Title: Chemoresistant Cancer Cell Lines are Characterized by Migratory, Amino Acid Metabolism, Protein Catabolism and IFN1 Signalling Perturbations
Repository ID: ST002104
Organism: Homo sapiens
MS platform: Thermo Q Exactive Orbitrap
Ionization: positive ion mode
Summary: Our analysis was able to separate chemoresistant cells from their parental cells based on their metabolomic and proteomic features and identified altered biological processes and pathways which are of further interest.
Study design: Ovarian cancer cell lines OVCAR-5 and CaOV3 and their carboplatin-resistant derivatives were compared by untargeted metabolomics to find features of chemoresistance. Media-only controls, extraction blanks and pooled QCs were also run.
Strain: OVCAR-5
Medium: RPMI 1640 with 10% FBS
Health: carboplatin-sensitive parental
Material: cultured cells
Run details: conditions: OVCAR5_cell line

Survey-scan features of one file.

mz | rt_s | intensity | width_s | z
215.0941 | 516 | 6.6e5 | 19 | -
227.0850 | 517 | 1.2e6 | 18 | -
140.0378 | 517 | 1.1e6 | 13 | -
145.0300 | 517 | 9.4e5 | 11 | -
718.5742 | 517 | 8.6e5 | 13 | -
413.2881 | 517 | 8.3e5 | 15 | -
564.2040 | 518 | 3.4e6 | 18 | -
572.2272 | 518 | 2.9e6 | 11 | 1
481.1750 | 518 | 1.9e6 | 12 | -
239.1409 | 518 | 1.4e6 | 12 | -
419.1954 | 518 | 6.1e5 | 7 | -
88.0757 | 518 | 5.7e5 | 6 | -
314.0917 | 519 | 3.5e6 | 17 | -
728.2105 | 519 | 3.4e6 | 16 | -
598.2073 | 519 | 2.0e6 | 11 | 1
353.1616 | 519 | 1.9e6 | 15 | -
708.2265 | 519 | 1.7e6 | 11 | -
91.0516 | 519 | 1.1e6 | 19 | -
353.0434 | 519 | 1.1e6 | 12 | -
600.4047 | 519 | 1.0e6 | 26 | -
227.1874 | 519 | 8.4e5 | 37 | -
523.2223 | 520 | 1.5e6 | 15 | -
324.8657 | 520 | 7.5e5 | 6 | -
774.6335 | 520 | 7.0e5 | 5 | -
215.0484 | 520 | 6.2e5 | 14 | -
391.9665 | 520 | 1.2e6 | 15 | -
114.0373 | 520 | 1.1e6 | 14 | -
322.8274 | 520 | 7.4e5 | 9 | -
415.0385 | 521 | 1.3e6 | 15 | -
158.1175 | 521 | 1.2e6 | 20 | -
610.2173 | 521 | 1.0e6 | 7 | -
180.0768 | 521 | 9.7e5 | 14 | -
88.2782 | 521 | 9.5e5 | 15 | -
174.0583 | 521 | 7.2e5 | 15 | -
112.0506 | 522 | 3.0e6 | 14 | -
91.0547 | 522 | 2.4e6 | 16 | -
335.1055 | 522 | 1.8e6 | 16 | 1
456.1804 | 522 | 1.4e6 | 20 | -
212.0740 | 522 | 1.3e6 | 8 | -
480.8995 | 522 | 1.2e6 | 15 | -
